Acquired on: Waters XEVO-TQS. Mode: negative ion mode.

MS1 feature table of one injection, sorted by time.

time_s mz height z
137 339.293 1.3e6 -
137 173.065 1.1e6 -
137 135.667 9.7e5 -
137 97.114 5.9e5 -
139 213.151 1.3e6 -
139 227.431 1.3e6 -
139 127.021 1.1e6 -
139 232.874 8.1e5 -
141 514.467 5.7e6 -
141 514.339 5.5e6 -
141 514.019 5.4e6 -
141 514.211 4.0e6 -
141 94.489 2.6e6 -
141 311.312 2.3e6 -
141 60.738 1.2e6 -
141 326.231 1.1e6 -
141 234.923 7.3e5 -
143 169.222 2.6e6 -
143 172.937 1.2e6 -
143 212.831 9.9e5 -
145 168.454 1.2e6 -
145 228.903 9.0e5 -
147 325.335 2.6e6 -
147 227.815 2.1e6 -
147 338.909 1.1e6 -
147 229.032 7.6e5 -
147 754.736 7.1e5 -
149 168.838 3.3e6 -
149 324.695 1.9e6 -
149 297.034 1.7e6 -
149 60.994 1.4e6 -
149 213.023 1.4e6 -
149 213.087 1.3e6 -
149 213.215 1.2e6 -
149 219.106 1.0e6 -
149 172.873 8.9e5 -
149 134.898 8.8e5 -
149 213.279 6.5e5 -
151 324.887 2.5e6 -
151 310.864 1.2e6 -
